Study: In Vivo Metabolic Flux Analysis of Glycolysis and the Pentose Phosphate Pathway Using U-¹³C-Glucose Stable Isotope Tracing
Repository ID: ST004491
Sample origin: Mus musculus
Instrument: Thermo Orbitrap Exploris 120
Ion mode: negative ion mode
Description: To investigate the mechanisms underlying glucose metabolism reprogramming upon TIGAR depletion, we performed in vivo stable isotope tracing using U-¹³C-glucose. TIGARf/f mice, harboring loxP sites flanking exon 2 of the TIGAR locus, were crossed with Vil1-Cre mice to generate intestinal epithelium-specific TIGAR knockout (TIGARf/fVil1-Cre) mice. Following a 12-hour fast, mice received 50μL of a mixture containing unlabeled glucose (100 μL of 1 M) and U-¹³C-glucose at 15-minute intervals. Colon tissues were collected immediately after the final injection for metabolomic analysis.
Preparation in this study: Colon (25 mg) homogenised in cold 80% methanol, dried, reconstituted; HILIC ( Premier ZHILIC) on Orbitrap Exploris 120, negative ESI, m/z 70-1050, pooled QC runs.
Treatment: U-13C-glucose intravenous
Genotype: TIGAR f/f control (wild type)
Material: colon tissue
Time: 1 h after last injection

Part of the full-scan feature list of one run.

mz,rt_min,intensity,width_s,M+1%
624.0659,3.84,9.1e5,2,12
244.9395,3.84,8.7e5,4,7
874.0952,3.84,7.9e5,3,22
116.9286,3.84,7.0e5,3,-
1005.1639,3.84,2.5e5,2,-
880.1498,3.84,5.6e5,3,37
105.0193,3.84,4.1e5,4,-
154.9442,3.84,1.8e5,4,-
205.9220,3.85,4.0e5,4,-
147.0299,3.85,3.7e5,4,-
125.0068,3.85,1.6e6,3,-
191.0197,3.85,1.5e6,3,13
630.1207,3.85,1.3e6,3,16
115.0037,3.85,1.1e6,3,7
71.0139,3.85,9.6e5,5,6
133.0143,3.85,8.1e5,3,-
306.0765,3.85,3.2e5,4,-
81.9531,3.85,2.8e5,4,-
99.0088,3.85,2.4e5,5,-
80.9652,3.85,2.4e5,2,-
1011.2190,3.85,1.9e5,2,-
135.0299,3.86,8.8e5,2,-
755.1353,3.86,7.4e5,3,26
125.0045,3.86,6.9e5,4,-
636.1756,3.86,6.0e5,2,24
886.2046,3.86,5.0e5,3,-
106.9808,3.86,3.7e5,2,-
223.9326,3.86,2.0e5,4,-
505.1062,3.86,1.5e6,3,16
163.0612,3.86,3.2e5,3,-
380.0915,3.86,8.0e5,3,-
511.1611,3.86,5.0e5,2,-
111.0088,3.86,4.7e5,3,-
892.2594,3.86,4.6e5,2,26
761.1902,3.86,3.6e5,3,-
166.0179,3.86,2.6e5,5,-
898.3145,3.86,2.2e5,2,-
773.3000,3.86,2.0e5,2,-
91.0504,3.87,1.3e6,1,-
767.2447,3.87,2.7e5,2,-
447.1289,3.87,2.1e5,4,-
127.0066,3.87,1.9e5,3,-
648.2853,3.87,1.7e5,2,-
89.0244,3.87,1.6e6,1,-
72.9931,3.87,4.5e5,4,-
229.9874,3.87,3.8e5,3,-
299.0874,3.87,2.4e5,2,-
779.3545,3.87,2.4e5,2,-
255.0769,3.87,1.8e5,2,-
179.0561,3.88,6.6e5,4,11
396.0186,3.88,5.0e5,1,-
101.0244,3.88,4.0e5,4,-
293.0326,3.88,3.8e5,3,-
75.0088,3.88,3.4e5,5,-
543.0153,3.88,3.3e5,1,-
253.1444,3.88,2.4e5,2,-
136.0333,3.88,2.3e5,4,-
189.0881,3.88,2.3e5,2,-
139.0433,3.88,2.2e5,4,-
298.1295,3.88,2.1e5,5,-
424.0552,3.88,9.7e5,1,-
418.0005,3.88,9.4e5,1,-
119.9761,3.88,5.2e5,3,-
158.9391,3.88,3.8e5,4,-
159.0774,3.88,2.7e5,1,-
293.1757,3.88,2.3e5,2,-
116.0717,3.88,1.8e5,4,-
446.0839,3.88,1.8e5,1,-
430.1098,3.89,1.2e6,1,-
577.1066,3.89,1.0e6,1,-
129.0193,3.89,6.9e5,6,-
436.1645,3.89,6.7e5,1,-
466.1233,3.89,5.1e5,1,-
272.0030,3.89,2.7e5,1,-
172.9577,3.89,1.8e5,2,-
221.0302,3.89,1.2e6,2,-
85.0043,3.89,5.6e5,8,-
265.1022,3.89,4.7e5,1,-
196.9939,3.89,3.5e5,2,-
235.9734,3.89,2.6e5,2,-
252.0465,3.90,1.4e6,1,-
294.0683,3.90,1.4e6,1,-
419.0626,3.90,1.1e6,1,-
733.1102,3.90,7.3e5,1,-
529.1219,3.90,5.9e5,1,-
523.0674,3.90,5.7e5,1,-
605.0706,3.90,4.8e5,1,-
405.0972,3.90,4.7e5,1,-
616.0258,3.90,1.6e6,2,-
534.0227,3.90,1.4e6,2,-
868.0899,3.90,1.2e6,1,-
698.0286,3.90,1.1e6,2,27
826.0682,3.90,1.1e6,1,-
583.0688,3.90,8.4e5,1,-
337.0599,3.90,7.7e5,1,-
950.0922,3.90,7.7e5,1,-
780.0318,3.91,9.9e5,2,29
862.0345,3.91,6.4e5,1,-
944.0374,3.91,4.4e5,1,-
403.0001,3.91,4.0e5,1,-
